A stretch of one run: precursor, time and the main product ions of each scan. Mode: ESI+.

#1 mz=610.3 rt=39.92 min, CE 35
174.2 (31), 195.2 (155), 196.2 (54), 224.2 (33), 236.2 (88), 237.2 (32), 337.2 (32), 365.3 (108), 366.3 (139), 368.2 (103), 369.2 (111), 397.2 (710), 398.2 (988), 435.5 (32), 436.2 (99), 437.2 (100), 448.2 (728), 449.2 (999), 577.3 (100), 578.4 (313), 592.3 (47), 593.3 (43)

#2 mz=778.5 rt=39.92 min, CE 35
478.4 (859), 479.3 (207), 490.9 (77), 497.5 (117), 500.2 (153), 502.4 (514), 503.3 (101), 518.3 (172), 522.3 (52), 531.4 (49), 576.6 (90), 595.5 (65), 598.2 (62), 637.6 (132), 638.3 (65), 649.6 (999), 650.4 (185), 693.9 (44), 703.0 (86), 737.5 (60), 759.7 (94), 762.4 (43)

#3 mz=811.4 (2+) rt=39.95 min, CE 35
666.2 (120), 667.0 (44), 680.2 (410), 681.0 (163), 723.0 (167), 728.0 (63), 736.9 (999), 737.9 (31), 788.2 (143), 788.9 (55), 793.4 (24), 794.0 (64), 801.7 (21), 995.3 (27), 1065.4 (35), 1066.5 (74), 1164.6 (79), 1165.6 (134), 1166.6 (55), 1221.6 (38), 1222.5 (75), 1223.5 (27)

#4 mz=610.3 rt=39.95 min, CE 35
174.2 (33), 195.1 (162), 196.1 (84), 236.2 (97), 237.2 (34), 337.3 (30), 365.2 (95), 366.2 (134), 367.4 (36), 368.3 (85), 369.2 (97), 397.2 (534), 398.2 (983), 435.2 (31), 436.2 (80), 437.2 (132), 448.3 (584), 449.3 (999), 577.3 (38), 578.2 (338), 592.3 (62), 593.3 (36)

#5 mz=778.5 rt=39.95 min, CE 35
319.0 (38), 362.3 (137), 419.4 (51), 478.4 (999), 479.4 (93), 491.0 (67), 500.3 (318), 502.4 (806), 503.4 (128), 509.2 (127), 518.4 (145), 521.6 (134), 522.8 (72), 575.6 (86), 637.6 (343), 638.4 (92), 649.7 (921), 650.6 (64), 655.5 (46), 666.4 (77), 713.4 (44), 735.0 (68)

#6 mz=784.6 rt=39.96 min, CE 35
502.4 (43), 520.3 (63), 553.4 (80), 594.6 (25), 611.4 (177), 618.1 (22), 626.5 (27), 643.4 (999), 647.9 (26), 681.5 (26), 701.0 (28), 738.2 (25), 752.4 (331), 766.2 (63)

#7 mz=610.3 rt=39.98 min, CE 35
174.1 (26), 195.1 (178), 196.2 (61), 236.2 (80), 237.2 (49), 336.4 (25), 365.2 (104), 366.2 (118), 368.1 (80), 369.1 (96), 397.2 (698), 398.3 (892), 434.2 (32), 435.5 (40), 436.2 (93), 437.2 (126), 448.2 (785), 449.3 (999), 577.3 (92), 578.3 (299), 592.2 (36), 593.2 (45)

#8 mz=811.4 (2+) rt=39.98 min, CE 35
439.2 (30), 666.0 (53), 666.6 (92), 680.3 (485), 680.9 (134), 722.9 (119), 723.6 (48), 728.1 (54), 736.4 (150), 737.0 (999), 788.5 (175), 793.3 (38), 793.9 (76), 995.4 (39), 1065.5 (43), 1066.6 (49), 1164.6 (91), 1165.5 (149), 1166.5 (56), 1221.5 (26), 1222.6 (89), 1223.6 (29)

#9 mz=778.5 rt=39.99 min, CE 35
275.1 (76), 478.3 (578), 479.5 (176), 480.3 (66), 490.5 (40), 500.4 (205), 502.4 (879), 503.5 (264), 518.3 (245), 521.5 (91), 549.0 (73), 575.4 (125), 576.6 (47), 595.4 (59), 617.7 (46), 637.9 (151), 649.6 (999), 650.5 (641), 664.3 (111), 735.5 (54), 746.9 (77), 748.5 (84)

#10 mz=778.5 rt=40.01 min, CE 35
332.6 (108), 419.5 (49), 478.4 (882), 479.5 (338), 480.4 (210), 491.0 (37), 500.4 (261), 502.3 (819), 503.5 (355), 518.2 (125), 521.4 (117), 575.4 (114), 595.4 (44), 616.6 (54), 637.7 (500), 643.0 (81), 649.5 (999), 650.5 (432), 652.2 (39), 706.9 (42), 718.3 (82), 763.6 (39)

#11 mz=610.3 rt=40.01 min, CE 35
195.2 (163), 196.2 (59), 224.1 (29), 236.1 (75), 237.2 (28), 365.2 (73), 366.2 (155), 367.4 (34), 368.2 (92), 369.3 (82), 397.2 (572), 398.3 (938), 414.3 (23), 434.2 (26), 436.3 (129), 437.2 (88), 448.2 (670), 449.2 (999), 577.4 (101), 578.2 (394), 592.3 (34), 593.2 (41)

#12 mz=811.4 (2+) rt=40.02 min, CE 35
308.2 (29), 666.2 (130), 667.0 (36), 680.3 (507), 681.0 (160), 723.0 (143), 727.7 (28), 728.5 (32), 736.7 (999), 737.4 (267), 788.5 (238), 793.6 (112), 794.4 (28), 995.4 (35), 1065.7 (57), 1066.5 (74), 1164.6 (95), 1165.6 (170), 1166.5 (58), 1222.5 (97), 1223.6 (34)

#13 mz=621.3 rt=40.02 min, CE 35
487.3 (25), 529.2 (21), 533.3 (46), 561.2 (999), 562.3 (69), 589.2 (107), 593.3 (301), 594.3 (30)

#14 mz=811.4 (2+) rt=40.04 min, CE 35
308.2 (27), 666.2 (112), 666.9 (39), 680.2 (434), 681.0 (168), 722.8 (124), 723.5 (63), 728.1 (67), 736.3 (146), 737.0 (999), 738.0 (25), 788.5 (222), 793.7 (96), 802.0 (24), 1065.5 (36), 1066.5 (55), 1164.6 (104), 1165.6 (174), 1166.6 (43), 1221.7 (35), 1222.5 (91), 1223.5 (27)

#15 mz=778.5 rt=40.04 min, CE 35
362.1 (95), 457.2 (50), 478.3 (549), 479.3 (177), 491.1 (120), 500.3 (343), 502.4 (999), 503.4 (225), 518.3 (81), 521.4 (139), 522.6 (61), 575.5 (230), 592.7 (87), 637.5 (383), 638.1 (80), 649.5 (683), 650.6 (170), 665.9 (50), 737.0 (92), 758.4 (64), 760.2 (172), 761.5 (77)

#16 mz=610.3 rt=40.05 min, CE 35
195.1 (131), 196.1 (70), 224.1 (32), 236.1 (51), 237.1 (37), 365.2 (68), 366.3 (123), 368.3 (62), 369.2 (122), 397.2 (531), 398.2 (997), 405.0 (24), 435.3 (24), 436.1 (77), 437.1 (128), 448.2 (635), 449.2 (999), 561.3 (31), 577.3 (63), 578.3 (323), 592.3 (42), 593.2 (34)

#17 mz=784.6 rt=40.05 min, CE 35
277.4 (28), 365.6 (25), 387.2 (51), 502.3 (45), 504.4 (47), 553.7 (42), 586.1 (30), 611.2 (160), 643.3 (999), 734.6 (32), 752.1 (386)

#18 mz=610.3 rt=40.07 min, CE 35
174.3 (28), 195.1 (151), 196.2 (55), 236.2 (74), 237.2 (27), 365.3 (73), 366.2 (120), 368.3 (69), 369.3 (100), 397.2 (543), 398.3 (999), 404.0 (28), 414.3 (26), 434.3 (24), 435.2 (25), 436.2 (69), 437.2 (110), 448.2 (480), 449.2 (978), 577.2 (36), 578.2 (306), 593.3 (53)

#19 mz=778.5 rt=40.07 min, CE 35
340.9 (29), 342.1 (34), 419.2 (28), 455.0 (31), 477.8 (155), 478.4 (365), 479.4 (145), 500.2 (329), 502.4 (491), 503.3 (164), 504.5 (32), 518.3 (68), 521.3 (138), 524.2 (33), 575.4 (83), 576.6 (94), 637.7 (302), 649.7 (999), 650.5 (168), 664.3 (47), 731.0 (26), 760.5 (75)

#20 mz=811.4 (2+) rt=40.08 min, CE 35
666.2 (152), 666.9 (36), 679.8 (147), 680.4 (530), 681.4 (48), 722.8 (133), 723.4 (54), 727.9 (66), 736.8 (999), 737.5 (288), 788.6 (220), 793.3 (52), 794.0 (71), 995.5 (35), 1065.4 (43), 1066.4 (76), 1164.5 (95), 1165.5 (171), 1166.5 (67), 1221.5 (56), 1222.5 (69), 1223.5 (33)

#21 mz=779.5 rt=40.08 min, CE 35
456.0 (99), 478.4 (919), 479.4 (179), 491.8 (189), 500.3 (999), 501.4 (350), 502.2 (85), 504.3 (543), 518.4 (278), 521.9 (228), 523.4 (310), 568.6 (85), 575.5 (140), 638.6 (136), 650.2 (673), 651.4 (146), 665.2 (151), 666.6 (146), 668.7 (124), 738.3 (163), 751.5 (88), 761.5 (190)

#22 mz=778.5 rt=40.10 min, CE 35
283.5 (58), 443.8 (50), 478.3 (999), 479.3 (310), 480.2 (92), 481.4 (64), 490.6 (180), 498.0 (48), 500.2 (377), 502.3 (873), 503.3 (191), 509.9 (315), 518.3 (54), 522.0 (224), 575.5 (59), 620.2 (111), 637.5 (238), 638.3 (210), 649.6 (899), 650.5 (472), 651.4 (76), 760.2 (103)

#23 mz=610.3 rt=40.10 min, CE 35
195.1 (191), 196.3 (61), 224.2 (29), 236.2 (60), 237.2 (26), 335.7 (30), 337.1 (31), 365.2 (66), 366.3 (153), 368.2 (65), 369.2 (94), 397.3 (721), 398.2 (951), 435.2 (41), 436.1 (100), 437.2 (143), 448.2 (685), 449.1 (999), 577.1 (68), 578.3 (321), 592.2 (59), 593.4 (28)

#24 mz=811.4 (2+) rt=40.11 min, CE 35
308.3 (29), 666.2 (112), 666.9 (65), 680.3 (504), 681.0 (127), 722.7 (163), 723.6 (34), 727.9 (64), 736.8 (999), 737.5 (265), 788.5 (205), 793.2 (30), 793.8 (114), 802.0 (33), 995.5 (40), 1065.4 (38), 1066.4 (75), 1164.5 (81), 1165.5 (192), 1166.6 (65), 1222.5 (91), 1223.6 (35)

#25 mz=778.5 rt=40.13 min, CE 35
362.7 (66), 457.2 (54), 478.4 (692), 479.2 (175), 500.2 (141), 502.3 (584), 503.5 (377), 518.3 (123), 548.6 (80), 554.6 (78), 576.6 (64), 585.1 (43), 594.8 (50), 606.6 (38), 620.5 (30), 637.7 (194), 638.9 (39), 649.6 (999), 650.8 (126), 680.6 (50), 755.9 (45), 760.3 (50)

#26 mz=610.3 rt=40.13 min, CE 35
174.1 (30), 195.1 (138), 196.1 (66), 236.4 (90), 337.1 (24), 365.3 (78), 366.3 (126), 367.4 (23), 368.2 (73), 369.2 (75), 397.2 (590), 398.2 (999), 414.3 (24), 435.4 (35), 436.2 (85), 437.2 (122), 448.2 (597), 449.2 (980), 577.2 (29), 578.3 (334), 592.3 (48), 593.3 (30)

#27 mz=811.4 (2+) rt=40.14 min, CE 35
666.1 (128), 666.8 (28), 680.2 (499), 680.9 (169), 722.9 (174), 727.7 (46), 728.6 (36), 736.8 (999), 737.4 (316), 780.4 (36), 788.3 (266), 789.0 (64), 793.6 (97), 801.9 (30), 995.4 (34), 1065.4 (36), 1066.4 (78), 1164.5 (107), 1165.5 (198), 1166.6 (73), 1221.9 (54), 1222.6 (87)

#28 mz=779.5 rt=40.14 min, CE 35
380.0 (124), 478.3 (442), 479.4 (470), 480.4 (313), 500.4 (824), 501.3 (319), 502.2 (999), 503.2 (305), 504.4 (293), 518.4 (799), 519.5 (239), 522.2 (235), 567.3 (196), 595.1 (103), 607.4 (115), 638.6 (843), 650.1 (428), 651.0 (256), 736.4 (119), 745.1 (137), 758.4 (121), 761.0 (116)

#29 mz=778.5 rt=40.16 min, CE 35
405.3 (70), 441.4 (59), 478.3 (999), 479.3 (299), 490.2 (89), 490.9 (47), 500.3 (471), 502.4 (672), 503.4 (290), 509.2 (92), 509.9 (60), 518.2 (444), 521.3 (464), 575.4 (81), 616.5 (44), 637.6 (493), 649.6 (902), 650.8 (226), 664.1 (91), 665.3 (41), 738.8 (42), 761.4 (80)

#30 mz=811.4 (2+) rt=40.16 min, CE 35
456.2 (27), 666.2 (171), 667.0 (39), 679.9 (246), 680.5 (443), 723.0 (227), 727.9 (69), 736.7 (999), 737.4 (268), 787.9 (45), 788.6 (168), 793.2 (43), 793.9 (78), 994.5 (32), 995.4 (33), 1065.5 (53), 1066.4 (55), 1164.5 (120), 1165.5 (157), 1166.5 (52), 1221.6 (45), 1222.6 (85)

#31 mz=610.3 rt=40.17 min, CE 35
174.3 (28), 195.2 (111), 196.1 (51), 236.2 (69), 237.2 (41), 337.2 (28), 349.1 (24), 365.2 (62), 366.3 (117), 368.2 (73), 369.3 (124), 397.2 (465), 398.2 (999), 405.2 (25), 435.1 (47), 436.2 (71), 437.2 (135), 448.2 (530), 449.2 (926), 578.2 (380), 592.3 (28), 593.2 (30)

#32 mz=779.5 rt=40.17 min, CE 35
343.1 (62), 445.6 (75), 478.2 (408), 479.5 (564), 480.4 (69), 483.2 (121), 500.5 (525), 501.4 (419), 502.4 (999), 503.3 (62), 504.4 (210), 518.3 (440), 522.7 (90), 574.8 (158), 576.1 (97), 617.7 (183), 622.7 (68), 638.4 (342), 649.3 (138), 650.3 (999), 697.4 (123), 719.4 (153)

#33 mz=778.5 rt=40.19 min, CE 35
266.5 (26), 419.3 (63), 441.5 (40), 478.3 (736), 479.4 (145), 480.5 (39), 490.3 (69), 491.5 (26), 500.4 (184), 502.4 (318), 503.4 (219), 517.9 (125), 518.6 (146), 521.3 (39), 575.4 (45), 576.2 (41), 616.5 (32), 637.8 (200), 641.4 (41), 649.6 (999), 650.6 (108), 748.0 (43)

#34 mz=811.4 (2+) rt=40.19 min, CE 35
666.1 (139), 666.9 (71), 671.8 (38), 680.4 (723), 722.7 (151), 723.4 (69), 727.6 (40), 728.5 (64), 736.7 (999), 737.4 (397), 788.3 (181), 789.1 (79), 793.5 (114), 995.4 (47), 1065.4 (47), 1066.5 (71), 1067.5 (37), 1164.7 (117), 1165.6 (185), 1166.6 (69), 1222.5 (92), 1223.5 (43)

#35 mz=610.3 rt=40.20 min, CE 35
174.1 (33), 195.1 (144), 196.2 (68), 224.2 (29), 236.1 (91), 237.2 (53), 365.2 (92), 366.2 (120), 368.2 (91), 369.3 (120), 381.3 (26), 397.2 (732), 398.2 (999), 435.2 (40), 436.2 (140), 437.2 (113), 448.2 (760), 449.3 (982), 577.2 (81), 578.2 (335), 592.3 (26), 593.4 (48)

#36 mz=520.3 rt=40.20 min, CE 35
184.1 (999), 502.3 (562)

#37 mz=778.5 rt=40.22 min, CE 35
453.5 (41), 455.2 (75), 478.4 (608), 479.3 (387), 480.4 (155), 490.8 (115), 498.4 (128), 500.3 (432), 502.4 (569), 503.4 (348), 510.0 (41), 511.3 (242), 518.3 (507), 575.1 (78), 576.4 (117), 605.9 (99), 610.3 (73), 616.5 (146), 637.8 (480), 649.6 (999), 650.3 (70), 737.0 (119)

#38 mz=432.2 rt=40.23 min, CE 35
415.0 (999)

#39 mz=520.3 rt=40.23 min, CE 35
184.2 (999), 502.3 (579)

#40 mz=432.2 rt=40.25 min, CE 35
295.0 (38), 414.7 (504), 415.3 (999)

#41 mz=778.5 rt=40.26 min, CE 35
382.1 (84), 441.1 (51), 478.4 (999), 479.4 (248), 500.4 (267), 502.2 (422), 503.5 (67), 509.9 (114), 518.4 (205), 521.4 (146), 562.1 (70), 570.9 (47), 575.3 (58), 576.1 (91), 595.4 (106), 637.5 (309), 638.7 (52), 640.4 (71), 649.6 (987), 650.5 (253), 714.2 (54), 745.6 (123)

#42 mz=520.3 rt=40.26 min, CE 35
184.2 (999), 502.3 (581)

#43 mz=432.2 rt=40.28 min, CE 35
415.0 (999)

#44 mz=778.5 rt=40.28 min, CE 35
455.2 (35), 478.3 (658), 479.6 (156), 480.3 (69), 490.2 (46), 500.2 (499), 502.3 (448), 503.4 (251), 509.6 (54), 518.3 (354), 521.2 (113), 521.8 (36), 575.2 (182), 576.2 (41), 595.6 (145), 637.7 (373), 638.6 (51), 643.3 (43), 649.6 (999), 650.5 (299), 722.0 (59), 760.3 (95)

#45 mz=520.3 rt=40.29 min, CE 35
184.1 (999), 502.3 (567)

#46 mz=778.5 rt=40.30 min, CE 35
453.4 (178), 478.3 (698), 479.4 (394), 480.4 (78), 490.2 (160), 500.3 (828), 502.3 (999), 503.3 (267), 518.3 (303), 569.7 (224), 570.9 (163), 575.4 (160), 595.4 (57), 637.7 (209), 638.4 (304), 649.6 (857), 650.4 (413), 671.9 (177), 715.6 (60), 737.4 (142), 746.4 (69), 760.5 (149)

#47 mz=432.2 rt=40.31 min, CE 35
415.0 (999)

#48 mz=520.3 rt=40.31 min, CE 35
184.2 (999), 502.3 (586)

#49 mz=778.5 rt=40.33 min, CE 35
280.1 (55), 289.4 (33), 325.4 (30), 342.6 (39), 362.2 (104), 437.3 (48), 478.2 (448), 479.4 (489), 491.1 (186), 500.4 (489), 502.4 (547), 503.3 (114), 509.4 (194), 518.3 (478), 522.0 (184), 636.9 (100), 637.6 (126), 647.7 (66), 649.7 (999), 650.5 (184), 735.4 (66), 760.4 (48)

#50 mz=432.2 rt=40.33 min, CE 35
415.0 (999)

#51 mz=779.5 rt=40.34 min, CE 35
358.8 (170), 478.5 (250), 479.3 (387), 491.5 (153), 500.4 (999), 501.5 (493), 502.4 (322), 503.5 (338), 518.3 (810), 522.3 (367), 571.9 (205), 577.6 (211), 596.5 (260), 599.8 (294), 616.9 (194), 637.8 (258), 638.8 (661), 649.7 (163), 651.1 (159), 703.6 (165), 739.8 (195), 760.6 (163)

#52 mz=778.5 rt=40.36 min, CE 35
360.2 (86), 439.4 (54), 442.3 (107), 478.3 (999), 479.5 (90), 485.4 (53), 500.2 (561), 502.4 (939), 503.3 (249), 518.5 (75), 551.5 (69), 575.7 (376), 578.9 (255), 598.4 (81), 605.9 (56), 637.5 (224), 649.3 (807), 650.5 (677), 664.3 (68), 713.1 (101), 746.3 (104), 761.4 (120)

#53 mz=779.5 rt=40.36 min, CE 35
322.1 (112), 375.1 (129), 431.3 (141), 444.2 (69), 478.2 (329), 495.7 (177), 500.2 (999), 501.3 (316), 502.4 (226), 503.5 (410), 505.4 (68), 518.1 (485), 519.3 (428), 521.9 (108), 548.1 (159), 552.1 (69), 616.9 (111), 638.4 (256), 639.0 (213), 650.2 (644), 651.4 (105), 761.4 (68)

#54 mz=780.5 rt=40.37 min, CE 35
444.3 (25), 465.4 (57), 486.6 (32), 500.3 (198), 501.4 (189), 502.4 (246), 503.4 (80), 518.3 (125), 519.3 (32), 575.4 (56), 595.5 (59), 597.4 (379), 639.3 (63), 651.1 (22), 680.0 (20), 680.6 (44), 697.3 (73), 721.3 (999), 724.8 (37), 734.3 (26), 750.1 (40)

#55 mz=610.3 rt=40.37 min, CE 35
174.3 (21), 195.1 (140), 196.2 (70), 236.3 (73), 237.2 (35), 337.2 (29), 349.0 (21), 365.2 (82), 366.3 (100), 368.1 (70), 369.2 (71), 397.2 (531), 398.2 (999), 435.2 (28), 436.2 (81), 437.2 (103), 448.2 (649), 449.2 (983), 577.3 (82), 578.3 (312), 592.3 (44), 593.3 (33)

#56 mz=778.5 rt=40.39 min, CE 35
362.2 (187), 477.8 (430), 478.5 (655), 479.4 (739), 500.4 (562), 502.4 (999), 503.2 (224), 504.5 (165), 509.2 (224), 509.9 (83), 516.5 (92), 518.3 (840), 521.7 (462), 522.4 (245), 575.8 (91), 637.8 (370), 638.8 (102), 649.1 (311), 649.9 (931), 716.5 (149), 737.3 (99), 748.9 (87)

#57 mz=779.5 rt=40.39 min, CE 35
289.4 (239), 299.1 (62), 444.2 (56), 478.4 (501), 479.4 (466), 491.5 (184), 500.4 (999), 501.2 (247), 502.5 (625), 503.4 (202), 510.4 (84), 518.3 (842), 519.4 (310), 575.2 (83), 617.1 (164), 622.5 (111), 638.4 (53), 640.4 (110), 649.6 (63), 650.4 (485), 703.5 (92), 738.5 (74)

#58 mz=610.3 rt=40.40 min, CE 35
174.1 (31), 195.2 (150), 196.2 (88), 236.2 (76), 349.1 (28), 354.2 (28), 365.3 (88), 366.3 (162), 368.3 (83), 369.2 (80), 397.2 (546), 398.3 (999), 404.3 (31), 435.4 (29), 436.1 (100), 437.2 (131), 448.1 (657), 449.3 (997), 577.2 (42), 578.2 (409), 581.2 (28), 592.3 (49)

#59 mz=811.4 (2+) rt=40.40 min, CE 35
308.2 (29), 665.7 (26), 666.5 (109), 680.2 (439), 680.9 (164), 722.7 (122), 723.6 (48), 727.9 (47), 736.8 (999), 737.5 (291), 788.4 (197), 793.6 (72), 994.4 (27), 995.4 (62), 1065.5 (45), 1066.6 (72), 1164.5 (100), 1165.4 (179), 1166.5 (47), 1221.4 (28), 1222.5 (71), 1223.5 (30)

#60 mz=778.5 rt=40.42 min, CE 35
362.3 (303), 419.2 (85), 422.9 (91), 441.3 (91), 478.4 (999), 479.4 (324), 497.2 (75), 500.3 (571), 502.2 (336), 503.5 (437), 509.2 (320), 518.2 (397), 540.1 (100), 575.6 (128), 576.6 (277), 637.8 (130), 649.4 (903), 650.3 (809), 664.3 (66), 700.6 (79), 760.3 (99), 762.0 (74)

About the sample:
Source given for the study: Spinacia oleracea
Acquired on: LTQ-FT (Thermo Fisher Scientific)
Run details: organism: Spinacia oleracea; tissue: leaf; cultivar: Kurohaminstarland
Project: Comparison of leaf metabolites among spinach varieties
